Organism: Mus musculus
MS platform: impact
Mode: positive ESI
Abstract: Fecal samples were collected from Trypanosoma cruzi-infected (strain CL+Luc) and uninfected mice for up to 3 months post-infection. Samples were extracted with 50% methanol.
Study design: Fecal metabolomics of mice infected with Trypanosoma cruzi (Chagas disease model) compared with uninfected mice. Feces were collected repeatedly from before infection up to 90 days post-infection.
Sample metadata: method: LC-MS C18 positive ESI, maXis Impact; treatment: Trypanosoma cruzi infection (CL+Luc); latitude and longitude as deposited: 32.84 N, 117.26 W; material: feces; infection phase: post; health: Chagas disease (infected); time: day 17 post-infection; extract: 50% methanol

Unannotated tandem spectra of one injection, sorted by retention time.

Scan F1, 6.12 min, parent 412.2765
95.0900(13), 107.0899(19), 109.1063(10), 119.0892(10), 121.1041(11), 133.1063(13), 135.1201(19), 147.1203(19), 149.1361(21), 159.1202(10), 161.1355(21), 163.1522(14), 173.1377(11), 175.1508(10), 215.1834(16), 221.1561(12), 247.1735(15), 261.1887(10), 275.2038(13), 357.2826(100), 358.2837(26), 395.2286(13)

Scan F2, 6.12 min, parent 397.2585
81.0770(4), 85.0334(21), 95.0910(7), 109.1052(6), 119.0901(4), 121.1040(4), 133.1061(7), 135.1207(5), 144.1070(7), 145.1051(3), 147.1213(4), 159.1225(4), 161.1367(4), 163.1518(4), 195.1410(5), 215.1833(3), 321.2621(3), 357.2822(16), 358.2856(6), 373.2285(3), 395.2403(4), 397.2591(100)

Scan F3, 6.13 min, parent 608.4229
161.1349(3), 195.1429(4), 215.1827(4), 247.1737(4), 261.1868(3), 275.2045(5), 339.2739(3), 357.2819(100), 358.2856(27), 359.2874(5), 412.2780(4), 413.2416(4), 431.2486(16), 432.2513(4), 447.2455(17), 448.2480(3), 449.2597(46), 450.2653(10), 465.2566(5), 467.2687(20), 468.2757(7), 605.3283(3)

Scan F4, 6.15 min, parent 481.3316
149.1001(3), 184.0777(3), 191.1082(2), 306.2823(26), 307.2852(10), 313.2177(2), 335.1911(7), 341.2203(2), 353.2027(5), 354.2075(1), 397.2732(9), 398.2760(3), 414.2404(2), 431.2496(2), 432.2487(2), 437.2673(9), 438.2724(3), 449.2625(2), 450.2625(5), 468.2733(1), 479.2891(2), 481.3305(100)

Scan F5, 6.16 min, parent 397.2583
85.0325(34), 91.0571(4), 95.0901(5), 107.0895(7), 109.1046(9), 119.0895(9), 121.1069(4), 131.0892(4), 133.1063(6), 135.1199(9), 144.1061(6), 147.1202(8), 149.1367(7), 161.1399(8), 175.1517(6), 189.1690(5), 247.1712(4), 339.2663(4), 357.2836(20), 358.2931(8), 381.3145(4), 397.2595(100)

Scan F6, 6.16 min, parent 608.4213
161.1361(4), 214.0504(32), 215.0525(10), 215.1835(6), 247.1750(6), 261.1854(5), 275.2039(4), 357.2817(100), 358.2851(27), 359.2861(4), 413.2377(5), 414.2735(16), 431.2503(12), 447.2438(17), 448.2480(4), 449.2607(44), 450.2630(14), 465.2509(4), 467.2704(17), 468.2795(8), 605.3301(38), 606.3318(16)

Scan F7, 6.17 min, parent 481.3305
149.1001(2), 184.0772(8), 191.1095(2), 306.2821(23), 307.2864(7), 313.2175(2), 335.1924(8), 341.2104(2), 353.2017(7), 354.2047(2), 397.2748(9), 398.2732(3), 414.2455(2), 431.2491(3), 432.2555(3), 437.2671(9), 438.2666(2), 450.2672(2), 463.3246(2), 468.2744(2), 479.2748(2), 481.3305(100)

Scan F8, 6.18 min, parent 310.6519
81.0735(8), 93.0742(8), 95.0911(8), 105.0734(8), 107.0882(8), 119.0907(10), 123.0485(15), 145.1036(12), 147.1199(10), 186.0261(8), 199.1533(9), 202.0212(16), 204.0361(13), 220.0320(26), 222.0478(16), 230.0154(13), 238.0410(45), 240.0576(30), 248.0265(52), 266.0364(100), 267.0402(12), 284.0476(18)

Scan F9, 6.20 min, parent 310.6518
105.0737(9), 107.0892(7), 119.0881(8), 123.0484(7), 145.1040(10), 147.1202(10), 159.1202(8), 184.0089(7), 185.1377(9), 186.0264(10), 202.0191(17), 204.0359(13), 220.0319(26), 222.0475(21), 230.0171(11), 238.0415(46), 239.1831(7), 240.0565(19), 248.0258(45), 266.0367(100), 267.0389(10), 284.0472(17)

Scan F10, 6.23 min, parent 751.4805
131.0749(1), 679.4633(6), 680.4648(2), 681.4617(1), 751.4822(100)

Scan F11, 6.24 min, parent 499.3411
149.1378(1), 195.0085(2), 307.2472(2), 333.2420(5), 335.1941(2), 368.2221(2), 433.2843(3), 461.2920(18), 461.7932(6), 462.2754(2), 479.3198(2), 480.3140(1), 496.3118(1), 497.3129(65), 497.8060(24), 499.3405(100)

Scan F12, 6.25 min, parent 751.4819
679.4599(7), 680.4672(3), 681.4695(1), 751.4815(100)

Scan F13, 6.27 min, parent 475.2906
119.0893(9), 131.0766(9), 135.1208(10), 145.1052(10), 149.0998(28), 150.1024(9), 161.1388(11), 184.0739(10), 189.1297(16), 194.1097(9), 306.2825(78), 307.2861(14), 337.2813(12), 413.2368(19), 431.2480(46), 432.2538(10), 439.2767(22), 449.2599(56), 450.2589(13), 467.2691(24), 473.3223(24), 475.2905(100)

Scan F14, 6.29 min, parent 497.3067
123.0500(5), 137.1013(6), 149.1360(5), 184.0753(15), 319.2469(5), 333.2417(5), 335.1939(9), 353.2064(9), 354.2029(5), 367.2169(19), 368.2222(4), 385.2293(10), 449.2617(5), 461.2955(14), 461.7978(13), 462.2729(6), 479.3175(6), 481.3269(4), 494.3022(4), 494.3380(7), 495.3057(32), 497.3105(100)

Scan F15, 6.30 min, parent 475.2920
81.0735(7), 95.0892(9), 104.1111(18), 125.0054(12), 135.1196(13), 145.1066(10), 149.1001(18), 181.0309(7), 184.0790(25), 189.1292(8), 240.1039(9), 306.2797(47), 337.2778(15), 413.2367(12), 431.2535(21), 432.2515(10), 439.2791(13), 449.2584(37), 450.2653(8), 467.2721(23), 473.3301(20), 475.2900(100)

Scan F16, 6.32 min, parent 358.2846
81.0742(37), 95.0899(39), 105.0732(54), 107.0897(52), 109.1043(66), 119.0891(56), 121.1047(60), 133.1050(100), 135.1209(92), 147.1207(66), 149.1365(52), 159.1209(44), 161.1360(86), 163.1512(35), 173.1366(35), 175.1529(43), 179.0373(28), 187.1537(28), 215.1838(65), 221.1567(42), 247.1729(49), 358.2860(35)

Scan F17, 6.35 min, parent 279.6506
86.1002(21), 93.0741(14), 95.0891(10), 104.1113(54), 112.9948(28), 118.9243(18), 125.0035(21), 131.0054(18), 136.9346(18), 139.0363(15), 149.0206(14), 154.9464(28), 162.9508(11), 172.9575(18), 180.9613(29), 184.0778(100), 190.9663(16), 198.9729(26), 210.9724(16), 216.9842(30), 228.9792(13), 240.1026(11)

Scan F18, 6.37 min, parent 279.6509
81.0744(14), 86.0993(12), 95.0916(11), 104.1108(42), 109.1047(12), 112.9949(28), 118.9249(12), 125.0042(40), 131.0060(36), 136.9344(25), 149.0189(25), 154.9458(32), 162.9491(12), 167.0273(12), 172.9569(20), 180.9623(24), 184.0775(100), 190.9657(24), 198.9728(35), 210.9730(12), 216.9841(24), 228.9819(18)

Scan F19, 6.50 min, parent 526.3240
103.0788(3), 131.0744(9), 132.1055(4), 142.0307(9), 149.1390(2), 165.0941(3), 175.1448(2), 184.0769(3), 201.1017(2), 222.1325(2), 230.1208(6), 287.1596(2), 411.1967(2), 429.2070(3), 449.2589(2), 461.3001(2), 490.3138(36), 490.8186(21), 491.3185(3), 491.8175(3), 523.2886(2), 526.3239(100)

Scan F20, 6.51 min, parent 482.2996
95.0881(5), 131.0741(9), 133.1091(4), 147.1217(5), 149.1006(14), 184.0742(8), 201.0997(9), 308.2979(21), 309.2991(5), 397.2794(8), 398.2791(6), 411.1738(5), 435.2553(5), 437.2650(24), 438.2657(5), 446.2869(35), 446.7888(13), 447.2859(7), 463.2847(6), 465.2905(4), 479.3149(6), 482.2994(100)

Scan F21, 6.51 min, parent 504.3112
81.0715(3), 104.1111(3), 121.1058(3), 131.0733(12), 181.0827(5), 184.0754(5), 194.1190(3), 195.0026(3), 201.0985(9), 204.1403(3), 230.1233(8), 259.1421(4), 353.2007(5), 433.2808(3), 439.2989(3), 468.3010(38), 468.8049(25), 469.2997(5), 501.3563(11), 502.3059(3), 502.3604(6), 504.3105(100)

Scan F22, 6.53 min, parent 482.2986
93.0744(3), 104.1110(5), 121.1073(3), 131.0733(5), 147.1225(3), 149.0995(7), 181.0842(3), 184.0759(6), 189.1335(6), 194.1096(4), 201.1018(3), 308.2986(36), 309.2999(8), 329.2063(3), 397.2683(5), 437.2666(6), 446.2889(21), 446.7853(10), 447.2905(3), 480.2567(4), 480.3394(3), 482.2978(100)

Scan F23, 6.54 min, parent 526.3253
95.0910(3), 117.0935(2), 121.1050(3), 131.0747(5), 142.0305(8), 145.1045(2), 160.0595(2), 184.0782(2), 194.1070(2), 201.1014(6), 221.1520(2), 230.1197(2), 377.2180(2), 467.2510(2), 490.3135(41), 490.8178(13), 491.3204(6), 507.2699(2), 523.2902(2), 523.3339(2), 524.3437(2), 526.3240(100)

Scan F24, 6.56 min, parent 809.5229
131.0739(1), 351.2502(1), 737.5014(4), 738.5073(1), 809.5233(100)

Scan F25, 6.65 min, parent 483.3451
107.0883(1), 135.1210(2), 149.1015(1), 161.0969(1), 184.0786(2), 308.2963(5), 309.3094(2), 333.2408(2), 335.1931(1), 411.1675(1), 446.2914(1), 481.3307(12), 483.3455(100)

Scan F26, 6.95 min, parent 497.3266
86.1007(2), 104.1122(10), 125.0014(3), 184.0767(37), 185.0786(2), 197.1156(1), 258.1178(2), 313.2832(3), 335.1983(1), 350.7467(3), 355.2121(2), 425.1801(2), 477.3127(1), 479.3225(3), 480.3266(2), 495.3018(9), 495.3407(7), 497.3259(100)

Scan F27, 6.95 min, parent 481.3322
81.0734(2), 86.1003(6), 104.1115(20), 105.1153(2), 116.0771(2), 124.0793(3), 125.0040(10), 147.1227(2), 165.0937(2), 166.0663(2), 181.0310(8), 184.0774(27), 187.0421(5), 224.0944(2), 240.1027(7), 293.2713(2), 308.3005(2), 317.2469(5), 343.2328(3), 355.2251(3), 479.3105(5), 481.3306(100)

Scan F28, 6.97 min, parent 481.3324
86.0993(7), 104.1113(20), 125.0045(10), 135.1221(2), 143.0133(2), 148.1283(2), 165.0944(4), 181.0295(10), 184.0774(25), 187.0398(6), 205.1220(3), 224.0948(2), 240.1021(8), 293.2747(3), 317.2463(10), 318.2499(3), 337.2048(2), 343.2237(2), 355.2157(2), 445.2858(4), 479.3052(3), 481.3313(100)

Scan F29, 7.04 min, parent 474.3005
107.0903(3), 109.1033(3), 119.0887(3), 121.1053(3), 131.0755(6), 139.0273(4), 149.1009(5), 159.1224(3), 160.0624(4), 165.0930(3), 181.0844(3), 187.1490(3), 201.1003(4), 203.1055(3), 230.1125(3), 246.0308(3), 259.1385(4), 430.2953(3), 438.2903(38), 438.7928(18), 439.2938(6), 474.3007(100)

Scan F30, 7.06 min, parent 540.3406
86.1005(1), 117.0942(2), 131.0754(3), 132.1055(1), 175.1379(1), 201.1007(2), 242.2912(1), 259.1402(1), 313.2036(1), 337.2022(1), 361.1855(1), 419.2311(1), 451.4884(1), 504.3298(9), 504.8301(6), 505.3338(3), 505.8357(1), 511.3384(3), 511.8455(1), 537.3211(1), 538.3293(1), 540.3401(100)

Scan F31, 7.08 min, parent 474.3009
109.1030(2), 121.1072(2), 131.0744(5), 133.1051(2), 159.1200(2), 160.0647(2), 165.0933(4), 188.1462(2), 194.1102(3), 201.0113(2), 201.0940(3), 205.1276(2), 223.1351(2), 230.1190(4), 259.1417(2), 327.1890(2), 343.2261(2), 438.2890(37), 438.7896(24), 439.2918(7), 472.3076(2), 474.2999(100)

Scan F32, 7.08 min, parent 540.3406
99.0855(1), 103.0409(1), 117.0957(4), 131.0741(1), 135.1199(1), 175.1367(1), 230.1214(1), 242.2843(3), 389.2476(1), 477.2700(1), 504.2845(1), 504.3284(7), 504.8276(3), 505.3305(1), 511.3361(3), 511.8443(2), 535.3073(2), 537.3423(1), 538.3181(1), 540.3389(100)

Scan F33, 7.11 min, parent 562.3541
99.0833(1), 115.0765(2), 117.0938(2), 131.0747(4), 175.1351(2), 230.1221(1), 281.2499(5), 429.2793(1), 487.3258(1), 513.3218(2), 514.3333(2), 526.3459(5), 526.8434(5), 527.3505(1), 533.3441(3), 533.8582(3), 559.3531(7), 560.3302(4), 562.3535(100)

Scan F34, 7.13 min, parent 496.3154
86.1015(2), 87.0460(2), 98.9866(1), 116.0776(1), 124.0440(2), 135.1207(2), 155.0150(3), 184.0775(3), 255.1587(1), 315.2389(1), 331.1807(2), 331.2133(1), 389.2179(3), 429.2952(1), 447.2646(2), 460.3083(6), 467.3069(2), 467.8167(4), 493.2963(2), 494.2919(1), 494.3469(3), 496.3138(100)

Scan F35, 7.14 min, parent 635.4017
103.0803(2), 117.0936(2), 131.0745(14), 132.0789(2), 230.1202(2), 277.2190(2), 337.2063(2), 339.2220(4), 353.2019(4), 354.2045(2), 355.2186(6), 356.2198(2), 357.2328(8), 375.2475(6), 443.2672(2), 599.3907(22), 599.8898(17), 600.3966(6), 632.4547(3), 633.3687(3), 633.4311(3), 635.4018(100)

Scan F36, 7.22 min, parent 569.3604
103.0425(1), 115.0787(1), 117.0940(2), 131.0744(2), 175.1368(1), 242.2917(1), 255.1633(1), 303.1469(1), 313.1993(1), 343.1785(1), 361.1861(1), 419.2269(1), 420.2289(1), 477.2630(1), 533.3491(4), 533.8474(3), 534.3523(1), 535.3081(1), 540.3605(3), 540.8618(1), 567.3646(1), 569.3607(100)

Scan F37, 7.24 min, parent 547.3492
103.0431(1), 104.1116(1), 117.0955(2), 131.0758(1), 175.1376(2), 184.0769(1), 317.1572(1), 341.3063(1), 375.2000(2), 389.2465(1), 433.2426(2), 487.2832(2), 491.2894(1), 511.3364(3), 511.8400(2), 512.3412(1), 518.3428(3), 518.8450(1), 519.3485(1), 544.3668(1), 545.3563(2), 547.3477(100)

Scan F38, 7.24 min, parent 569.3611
103.0434(1), 117.0953(3), 131.0750(2), 165.0938(1), 175.1374(1), 233.1789(1), 243.2899(1), 303.1431(1), 313.1991(1), 361.1861(1), 419.2280(1), 429.2870(1), 477.2689(2), 533.3483(3), 533.8503(2), 535.3165(1), 540.3568(3), 540.8633(2), 566.3403(1), 566.3782(1), 567.3657(1), 569.3613(100)

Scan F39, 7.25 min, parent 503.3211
103.0794(1), 115.0795(1), 117.0946(1), 131.0734(5), 175.1365(1), 205.1237(1), 230.1227(3), 385.2243(2), 389.2538(1), 403.2302(1), 461.2627(1), 467.3116(45), 467.8120(25), 468.3153(7), 468.8199(2), 500.3839(9), 501.3572(28), 503.3219(100)

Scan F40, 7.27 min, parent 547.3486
86.1012(1), 87.0489(1), 103.0429(2), 104.1095(1), 117.0949(2), 131.0720(1), 175.1380(2), 184.0773(6), 345.2434(1), 375.2029(2), 376.2076(1), 433.2425(2), 487.2819(3), 491.2827(1), 511.3377(6), 511.8442(2), 512.3334(1), 518.3411(3), 518.8462(3), 544.3799(2), 545.3597(5), 547.3483(100)

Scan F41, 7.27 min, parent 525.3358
86.0998(1), 104.1108(7), 117.0582(1), 117.0955(2), 125.0029(2), 184.0771(43), 185.0814(2), 258.1138(1), 341.3075(3), 389.2082(2), 447.2581(1), 489.3243(2), 489.8356(1), 496.3310(4), 496.8360(3), 505.2972(2), 506.2982(1), 506.3694(2), 507.3665(1), 525.3350(100)

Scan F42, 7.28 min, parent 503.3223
467.3112(22), 467.8125(11), 468.3104(5), 500.3859(7), 501.3560(100), 503.3219(52)

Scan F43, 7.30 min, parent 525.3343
86.0993(2), 104.1100(12), 117.0580(2), 117.0960(2), 125.0043(3), 131.0744(1), 184.0765(51), 185.0799(4), 233.1766(1), 331.1783(2), 341.3059(4), 389.2168(3), 429.2459(1), 447.2510(2), 489.3143(2), 489.8274(2), 496.3355(7), 496.8348(4), 506.3647(2), 523.3398(2), 525.3339(100)

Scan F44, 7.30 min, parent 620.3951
103.0800(2), 117.0948(3), 131.0740(12), 175.1370(2), 321.2421(44), 322.2443(7), 323.2554(4), 327.1793(1), 357.2509(2), 463.2453(1), 584.3833(16), 584.8851(11), 585.3902(4), 585.8885(2), 591.8995(1), 617.4102(2), 617.4449(2), 618.4182(1), 620.3942(100)

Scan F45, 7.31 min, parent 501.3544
99.0843(3), 131.0711(3), 467.3078(23), 467.7352(3), 467.8104(17), 468.3190(4), 498.3600(10), 499.2944(4), 499.3737(48), 501.3569(100)

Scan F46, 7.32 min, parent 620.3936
99.0838(1), 103.0791(1), 117.0946(3), 131.0742(6), 132.0781(1), 175.1364(3), 189.1160(1), 313.2013(1), 321.2420(19), 322.2481(3), 323.2546(2), 389.2513(1), 487.3266(1), 584.3835(10), 584.8879(5), 585.3894(3), 591.3829(1), 591.8941(2), 592.3904(1), 617.3948(1), 618.4022(1), 620.3947(100)

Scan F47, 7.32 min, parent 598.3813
103.0809(1), 109.1066(1), 117.0953(3), 131.0733(6), 141.1301(3), 175.1357(1), 233.1805(1), 247.2446(2), 253.2578(1), 265.2573(3), 281.2492(1), 283.2651(4), 299.2605(8), 300.2641(1), 361.1850(1), 419.2267(1), 562.3732(9), 562.8721(6), 563.3746(2), 569.3752(2), 569.8759(1), 598.3810(100)

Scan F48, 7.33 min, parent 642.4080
117.0960(4), 131.0737(3), 165.0929(2), 175.1353(2), 321.2418(10), 322.2485(2), 333.1511(1), 339.2195(2), 343.2224(8), 345.2382(2), 346.2731(15), 347.2763(2), 357.2320(4), 375.2430(2), 469.3653(3), 507.2817(1), 606.3955(4), 606.8978(4), 613.4045(2), 613.9064(2), 623.3636(1), 642.4073(100)

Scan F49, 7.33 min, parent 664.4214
103.0441(2), 117.0952(3), 131.0727(5), 175.1362(3), 233.1754(1), 319.1379(1), 343.2211(2), 345.2379(2), 346.2741(7), 371.2391(1), 377.1796(2), 447.2830(1), 551.3030(2), 609.3563(2), 625.4378(1), 628.4105(4), 628.9109(4), 629.4207(1), 635.4136(1), 661.4398(3), 662.4141(2), 664.4211(100)

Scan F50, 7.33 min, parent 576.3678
103.0425(1), 115.0794(1), 117.0952(3), 131.0744(4), 135.1022(1), 175.1344(2), 291.2273(1), 313.2032(1), 317.1574(1), 327.1829(1), 371.2434(1), 375.2029(1), 389.2510(1), 540.3591(11), 540.8602(7), 541.3618(2), 547.3702(2), 547.8656(1), 549.3212(1), 573.3718(2), 576.3687(100)

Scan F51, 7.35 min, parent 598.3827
103.0421(1), 117.0949(3), 131.0742(1), 175.1379(2), 205.1111(1), 233.1771(1), 299.2609(1), 303.1454(1), 313.2004(1), 331.2063(1), 361.1851(1), 419.2258(1), 477.2673(1), 535.3174(1), 562.3716(3), 562.8730(2), 563.3700(1), 569.3784(2), 569.8805(1), 570.3831(1), 593.3524(1), 598.3814(100)

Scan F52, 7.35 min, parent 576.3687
103.0432(1), 115.0790(1), 117.0945(3), 131.0744(2), 157.1242(1), 175.1369(2), 313.2027(1), 317.1642(1), 375.1974(1), 389.2547(1), 429.2804(1), 433.2368(1), 491.2799(1), 540.3597(3), 540.8611(3), 541.3628(1), 547.3672(2), 547.8666(1), 549.3327(1), 573.3661(2), 574.3855(1), 576.3685(100)

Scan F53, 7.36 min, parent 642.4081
103.0435(2), 117.0949(3), 131.0737(3), 157.1280(1), 165.0928(2), 175.1357(2), 233.1776(2), 255.1577(1), 321.2422(3), 343.2241(4), 346.2746(6), 347.2748(1), 357.2370(2), 469.3672(1), 507.2782(2), 565.3187(1), 606.3970(4), 606.9003(2), 607.3963(2), 613.4046(2), 613.9088(2), 642.4078(100)

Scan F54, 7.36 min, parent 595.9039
103.0419(28), 115.0800(25), 117.0957(100), 131.0749(21), 147.0699(26), 175.1361(36), 233.1777(26), 303.1427(19), 313.2000(19), 361.1891(35), 389.2534(17), 419.2275(32), 477.2656(39), 535.3173(18), 562.3707(60), 562.8689(23), 569.3766(62), 569.8823(32), 570.3836(23), 592.3870(25), 592.8961(25), 593.3597(38)

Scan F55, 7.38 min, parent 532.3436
103.0815(2), 117.0954(3), 131.0739(7), 175.1378(2), 233.1762(1), 389.2557(1), 403.2284(2), 447.2868(2), 461.2666(1), 467.3082(1), 496.3333(36), 496.8331(30), 497.3394(8), 497.8344(2), 505.3339(1), 532.3423(100)

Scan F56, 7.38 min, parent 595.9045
99.0865(23), 103.0428(50), 115.0787(18), 117.0950(100), 131.0758(23), 175.1377(50), 186.1281(20), 233.1781(30), 313.2029(30), 389.2513(18), 419.2305(30), 447.3014(20), 477.2656(25), 535.3161(38), 562.3685(60), 562.8780(36), 569.3771(44), 569.8854(39), 592.3932(43), 592.8946(39), 593.3486(49), 594.3428(29)

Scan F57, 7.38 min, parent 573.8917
99.0851(26), 101.0968(22), 103.0422(50), 117.0955(100), 131.0728(34), 157.1267(33), 161.0839(28), 175.1364(48), 233.1757(41), 276.0666(30), 317.1599(31), 331.2114(25), 375.1986(27), 389.2539(23), 433.2398(42), 491.2921(45), 540.3575(56), 540.8533(43), 547.3612(60), 547.8738(43), 571.3994(27), 572.3327(29)

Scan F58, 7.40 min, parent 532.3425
117.0939(3), 131.0739(8), 175.1389(2), 313.2003(2), 345.1915(2), 496.2617(2), 496.3309(48), 496.8335(24), 497.3390(8), 530.3520(2), 532.3420(100)

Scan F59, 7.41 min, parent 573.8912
103.0438(40), 115.0789(27), 117.0932(93), 157.1272(31), 161.0844(41), 175.1356(52), 233.1746(28), 255.1613(31), 313.2006(29), 317.1583(35), 375.2022(70), 389.2505(36), 433.2419(57), 491.2845(49), 540.3604(97), 540.8636(36), 547.3687(100), 547.8765(43), 549.3311(37), 570.3655(28), 570.8795(27), 571.4019(55)

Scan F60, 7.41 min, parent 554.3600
81.0359(1), 115.0791(1), 117.0943(2), 131.0746(3), 175.1375(1), 233.1775(1), 371.2391(1), 389.2172(1), 389.2520(1), 429.2457(1), 447.2578(2), 488.3280(1), 505.2978(1), 518.3463(3), 518.8444(2), 519.3528(1), 525.3508(6), 525.8515(3), 526.3514(1), 554.3554(100)

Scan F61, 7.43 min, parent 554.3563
81.0344(1), 117.0603(1), 117.0956(3), 131.0743(1), 157.1067(1), 175.1380(2), 233.1752(1), 255.1567(1), 331.1707(1), 371.2464(1), 389.2162(1), 389.2560(1), 447.2594(1), 448.2668(1), 505.3010(2), 518.3462(3), 518.8481(1), 525.3546(5), 525.8523(4), 526.3586(2), 551.3731(1), 554.3558(100)

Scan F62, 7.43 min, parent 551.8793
99.0867(14), 117.0613(30), 117.0956(56), 157.1074(17), 175.1363(42), 184.0788(21), 233.1743(18), 313.1927(21), 331.1806(16), 331.2164(21), 389.2284(26), 447.2549(29), 448.2603(23), 487.3352(22), 505.3011(29), 506.2925(17), 518.3475(44), 518.8521(21), 525.3527(100), 525.8538(41), 526.3564(16), 549.3699(17)

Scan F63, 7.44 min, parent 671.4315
87.0470(2), 103.0440(1), 103.0827(1), 117.0919(2), 131.0744(9), 133.0884(1), 175.1358(2), 189.1173(2), 193.1110(1), 233.1791(2), 313.2033(1), 331.2110(1), 635.4142(9), 635.9209(10), 636.4231(4), 636.9225(3), 642.4344(1), 668.4125(2), 669.4334(2), 671.4301(100)
